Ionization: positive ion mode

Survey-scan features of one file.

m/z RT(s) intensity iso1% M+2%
236.999 354 5.5e3 - -
308.618 354 4.7e3 - -
321.622 355 7.4e3 - -
544.339 355 3.1e4 24 6
291.645 355 9.3e3 - -
545.338 355 8.5e3 20 -
291.192 355 7.4e3 - -
442.352 355 1.8e4 26 -
291.650 355 9.8e3 - -
440.275 356 7.2e3 24 -
261.137 357 7.5e3 - -
260.641 357 2.3e4 - -
504.306 357 1.0e4 23 -
566.275 357 6.1e3 37 -
371.264 357 5.2e3 - -
526.292 358 2.3e4 27 12
398.326 358 1.8e4 25 -
269.647 358 5.0e3 - -
239.966 358 8.7e3 - -
165.989 358 4.7e3 - -
457.399 359 1.1e4 30 -
304.152 359 7.6e3 - -
473.197 359 3.5e4 20 -
500.272 359 2.6e4 21 -
258.623 359 2.6e4 27 -
516.239 359 2.0e4 23 -
460.281 359 1.5e4 24 -
314.304 359 6.7e3 24 -
337.273 360 1.7e4 - -
478.518 360 1.1e4 - -
304.147 360 7.4e3 - -
524.274 360 5.2e3 - -
455.186 360 1.0e4 21 -
497.199 360 6.4e3 - -
591.319 360 4.6e3 - -
518.290 360 1.4e4 53 -
530.289 360 6.4e3 46 -
241.978 361 2.0e4 - -
321.210 361 1.9e4 - -
188.917 361 1.6e4 - -
318.874 361 1.2e4 - -
319.194 361 9.3e3 - -
483.246 361 2.9e4 22 -
542.558 361 2.8e4 - -
272.159 361 1.8e4 57 -
322.127 361 1.5e4 35 -
240.099 361 8.5e3 - -
270.639 361 8.4e3 - -
531.320 361 8.0e3 78 -
330.615 361 7.6e3 38 -
582.297 361 6.0e3 - -
283.657 361 4.7e3 - -
558.293 361 3.6e4 23 8
621.282 361 3.0e4 25 6
627.294 361 2.0e4 57 15
272.163 361 1.9e4 15 -
459.354 361 1.8e4 - -
313.634 361 1.6e4 42 -
330.123 361 1.5e4 - -
521.990 361 1.4e4 - -
551.311 361 1.2e4 51 -
550.304 361 9.1e3 58 -
281.645 361 8.7e3 - -
177.956 361 7.5e3 - -
603.290 361 7.4e3 - -
372.527 361 6.5e3 49 -
619.261 361 5.4e3 38 -
308.622 361 5.4e3 37 -
659.249 361 5.0e3 30 -
544.576 361 4.9e3 - -
588.316 362 1.1e4 38 -
184.073 362 1.1e4 - -
643.272 362 7.4e3 33 -
626.272 362 5.7e3 - -
327.079 362 5.6e3 - -
341.352 363 5.6e3 23 -
341.356 363 5.8e3 - -
61.008 364 9.4e3 - -
330.336 364 9.3e3 20 -
371.360 364 7.5e3 - -
448.340 365 1.1e4 27 -
386.325 365 5.3e3 - -
185.114 365 6.6e3 - -
386.329 365 5.1e3 - -
255.945 366 1.1e4 - -
125.082 366 4.9e3 - -
141.000 366 1.4e4 - -
466.292 366 8.0e3 26 -
235.169 367 1.9e4 - -
184.003 367 1.2e4 - -
126.989 367 4.8e3 - -
231.618 367 4.7e3 - -
268.301 368 1.1e4 - -
273.646 368 1.1e4 31 -
286.310 368 2.2e4 20 -
369.350 368 1.1e4 - -
528.305 368 5.8e3 - -
492.238 368 1.3e4 20 -
246.623 369 2.3e4 27 -
455.294 369 2.1e4 13 -
476.276 369 1.9e4 - -
449.197 369 1.3e4 19 -
452.277 369 6.1e3 26 -
304.654 369 5.6e3 - -
477.272 369 4.7e3 - -
530.318 369 8.0e3 - -
546.354 369 7.7e3 - -
570.354 369 1.9e4 27 -
340.321 369 9.5e3 25 -
279.233 370 3.3e4 - -
494.291 370 7.9e3 49 -
782.563 370 7.0e3 - -
502.345 370 4.9e3 - -
484.281 370 4.9e3 - -
309.624 370 3.7e4 29 -
515.313 370 3.6e4 54 -
534.295 370 3.1e4 22 10
518.555 370 2.7e4 - -
603.298 370 2.4e4 30 8
597.281 370 2.4e4 30 -
478.325 370 2.4e4 22 -
276.654 370 2.2e4 24 -
496.854 370 2.1e4 37 -
268.656 370 2.1e4 - -
459.245 370 1.7e4 - -
564.313 370 1.1e4 38 26
280.170 370 1.1e4 42 -
295.195 370 8.9e3 18 -
586.304 370 6.8e3 - -
259.654 370 6.7e3 53 -
457.202 370 6.2e3 24 -
318.117 370 5.8e3 - -
240.099 370 2.6e4 - -
336.221 370 1.8e4 19 -
301.633 370 1.5e4 38 -
507.324 370 5.5e3 78 -
374.187 370 4.7e3 - -
318.620 371 7.0e3 43 -
332.329 372 8.6e3 26 -
339.291 373 1.1e4 - -
231.910 373 5.2e3 - -
225.911 373 5.1e3 - -
184.985 373 4.9e3 - -
126.992 373 4.8e3 - -
398.325 373 9.9e3 - -
232.927 373 6.3e3 - -
165.049 373 5.1e3 - -
703.572 374 9.8e3 - -
184.003 374 1.1e4 - -
303.232 374 6.8e3 25 -
399.770 374 5.5e3 21 -
90.507 374 1.5e4 - -
504.308 374 1.2e4 27 -
371.263 374 6.5e3 29 -
125.086 374 4.9e3 - -
796.536 375 1.3e4 37 -
99.512 375 6.4e3 - -
91.505 375 6.2e3 - -
642.360 375 6.1e3 34 -
292.657 375 2.6e4 6 -
270.215 375 1.1e4 - -
600.347 375 1.1e4 27 -
314.341 375 9.9e3 20 -
293.155 375 7.2e3 23 -
336.309 376 2.7e4 - -
288.600 376 9.8e3 - -
808.575 376 6.7e3 - -
560.225 376 6.7e3 - -
725.552 376 6.5e3 37 -
539.257 376 5.1e3 - -
125.083 376 4.6e3 - -
291.252 376 3.3e4 18 -
255.628 376 3.0e4 22 -
538.248 376 1.8e4 - -
757.468 376 1.3e4 - -
782.565 376 1.2e4 46 -
510.212 376 1.0e4 - -
555.233 376 1.0e4 - -
265.596 376 9.8e3 - -
151.096 376 8.6e3 18 -
380.335 376 7.8e3 - -
365.136 376 6.9e3 23 -
467.208 376 6.2e3 - -
375.202 376 5.6e3 - -
450.356 376 4.7e3 - -
297.604 376 4.7e3 - -
780.547 376 4.7e3 - -
622.197 376 4.6e3 43 -
484.752 376 4.5e3 - -
335.278 376 2.7e4 - -
454.788 376 2.7e4 - -
603.298 376 2.3e4 - -
490.223 376 2.2e4 21 -
259.150 376 1.3e4 - -
472.212 376 1.3e4 - -
786.597 376 1.0e4 - -
492.740 376 9.3e3 - -
465.279 376 8.0e3 54 -
431.187 376 7.9e3 - -
484.257 376 7.0e3 - -
436.493 376 6.1e3 - -
476.497 376 5.4e3 - -
718.878 376 4.8e3 - -
945.518 377 2.9e4 41 11
282.277 377 1.8e4 - -
433.232 377 1.7e4 20 -
366.336 377 1.4e4 - -
907.572 377 8.9e3 44 -
393.239 377 6.2e3 - -
238.633 377 5.1e3 - -
618.244 377 5.1e3 - -
713.443 377 3.7e4 34 -
513.262 377 3.2e4 41 -
739.903 377 1.2e4 67 -
505.275 377 1.1e4 56 -
502.347 377 8.7e3 - -
474.751 377 7.4e3 - -
704.579 377 4.9e3 - -
691.457 377 4.5e3 - -
486.298 377 3.7e4 61 -
472.769 377 1.4e4 - -
971.592 377 1.3e4 63 32
463.762 377 9.1e3 50 -
494.518 377 7.7e3 - -
988.069 377 7.1e3 - -
994.123 377 6.7e3 - -
505.774 377 6.3e3 98 -
342.512 377 5.6e3 53 -
784.450 377 4.9e3 87 -
752.941 378 1.5e4 - -
792.423 378 9.9e3 70 -
647.434 378 7.8e3 - -
753.935 378 6.2e3 - -
540.313 378 5.9e3 - -
648.448 378 4.7e3 - -
729.416 378 4.6e3 - -
503.280 378 1.8e4 - -
482.737 378 1.7e4 41 -
760.925 378 7.8e3 75 -
981.629 378 6.1e3 127 -
837.844 378 5.3e3 131 -
832.844 378 5.1e3 - -
161.980 378 4.7e3 - -
500.677 378 3.4e4 - -
500.850 378 3.2e4 - -
269.643 378 2.5e4 - -
289.177 378 2.4e4 - -
993.118 378 1.3e4 - -
342.338 378 1.3e4 25 -
268.318 378 1.1e4 53 -
926.512 378 9.6e3 48 -
992.240 378 9.3e3 - -
599.690 378 8.2e3 - -
291.617 378 7.9e3 34 -
685.388 378 6.7e3 - -
500.984 378 6.6e3 - -
990.123 378 6.2e3 - -
314.029 378 6.2e3 - -
136.930 378 6.2e3 - -
143.952 378 5.5e3 - -
681.418 378 4.7e3 117 -
259.658 379 3.7e4 45 -
267.943 379 3.7e4 - -
764.478 379 3.3e4 13 104
502.105 379 2.9e4 - -
525.299 379 2.3e4 43 -
177.957 379 2.2e4 - -
258.643 379 2.1e4 - -
517.313 379 1.9e4 37 -
499.580 379 1.8e4 - -
351.203 379 1.6e4 68 -
522.796 379 1.5e4 36 -
763.258 379 1.4e4 78 -
771.959 379 1.4e4 81 -
534.790 379 1.3e4 38 -
521.638 379 1.3e4 74 -
516.047 379 1.0e4 - -
485.775 379 1.0e4 - -
997.672 379 9.0e3 46 -
641.363 379 8.6e3 - -
730.401 379 8.2e3 73 -
336.220 379 8.0e3 - -
159.946 379 7.9e3 - -
566.297 379 7.6e3 - -
140.543 379 7.4e3 - -
507.552 379 6.9e3 - -
478.554 379 6.7e3 - -
298.145 379 6.0e3 42 -
290.176 379 5.0e3 - -
564.313 379 2.8e4 36 -
557.798 379 1.8e4 50 -
502.284 379 1.7e4 - -
297.148 379 1.5e4 31 -
797.476 379 1.5e4 - -
374.188 379 1.5e4 38 -
277.665 379 1.4e4 34 -
603.409 379 9.0e3 - -
602.272 379 8.9e3 - -
796.974 379 8.1e3 - -
351.867 379 6.7e3 56 -
296.054 379 6.3e3 - -
516.648 379 5.4e3 79 -
789.979 379 4.9e3 - -
200.972 379 4.7e3 - -
783.959 379 4.7e3 - -
765.978 379 3.6e4 96 -
518.736 379 1.8e4 - -
805.466 379 1.2e4 86 -
543.270 379 9.5e3 47 -
557.290 379 9.2e3 - -
564.777 379 6.7e3 - -
552.266 379 5.7e3 - -
362.516 379 5.7e3 44 -
353.353 380 2.2e4 24 -
565.786 380 1.5e4 - -
148.532 380 7.7e3 - -
648.461 380 4.7e3 - -
775.984 380 2.3e4 83 -
797.981 380 1.2e4 58 -
318.117 380 1.0e4 - -
289.675 380 1.0e4 - -
788.984 380 8.2e3 100 -
767.987 380 5.6e3 - -
435.306 380 5.5e3 66 -
301.636 380 2.1e4 38 -
559.383 380 1.4e4 - -
240.099 380 1.3e4 - -
602.277 380 9.3e3 - -
604.437 380 7.7e3 - -
778.988 380 6.8e3 91 -
365.201 380 6.1e3 53 -
277.154 381 2.6e4 - -
402.353 381 2.1e4 18 -
586.305 381 8.6e3 30 -
521.329 381 7.7e3 - -
570.351 381 6.7e3 - -
664.243 381 5.4e3 - -
520.833 381 5.1e3 - -
273.166 381 4.8e3 - -
522.589 381 3.3e4 - -
665.255 381 5.2e3 47 -
619.261 381 5.2e3 41 -
603.293 381 2.1e4 18 -
606.308 381 1.6e4 - -
560.412 381 1.4e4 31 -
299.167 381 7.8e3 - -
553.316 381 6.2e3 - -
555.292 382 7.8e3 23 -
509.287 382 6.6e3 - -
532.618 382 6.2e3 - -
495.318 382 6.0e3 - -
553.310 382 6.0e3 - -
611.248 382 5.3e3 - -
471.331 382 2.9e4 - -
516.386 382 2.2e4 31 -
365.133 382 6.7e3 - -
488.587 382 5.5e3 - -
306.130 382 5.3e3 - -
315.178 382 5.0e3 - -
472.360 382 3.7e4 26 -
437.204 382 1.0e4 - -
405.467 382 5.0e3 - -
428.335 383 3.3e4 24 -
383.278 383 2.6e4 - -
271.154 383 1.1e4 17 -
123.040 383 1.0e4 - -
61.008 383 8.6e3 - -
156.040 383 6.6e3 - -
356.280 383 5.9e3 - -
465.258 383 5.9e3 - -
142.977 383 2.4e4 - -
167.012 383 9.6e3 - -
82.014 383 5.1e3 - -
97.992 383 3.0e4 - -
384.306 383 1.3e4 24 -
112.978 383 9.3e3 - -
158.960 383 5.0e3 - -
214.918 384 2.8e4 - -
317.207 384 1.6e4 - -
277.216 384 7.8e3 - -
255.942 384 7.4e3 - -
626.380 384 5.9e3 31 -
239.966 384 5.8e3 - -
272.933 384 4.9e3 - -
84.960 384 2.5e4 - -
81.521 384 2.3e4 - -
143.996 384 1.3e4 - -
110.008 384 1.3e4 - -
337.273 384 1.2e4 23 -
184.003 384 8.8e3 - -
547.232 384 7.8e3 - -
531.271 384 6.9e3 28 -
128.018 384 6.1e3 - -
125.085 384 5.4e3 - -
225.911 384 5.4e3 - -
185.115 384 5.1e3 - -
124.086 384 3.3e4 - -
473.264 384 1.2e4 29 -
134.117 384 4.6e3 - -
184.985 384 4.5e3 - -
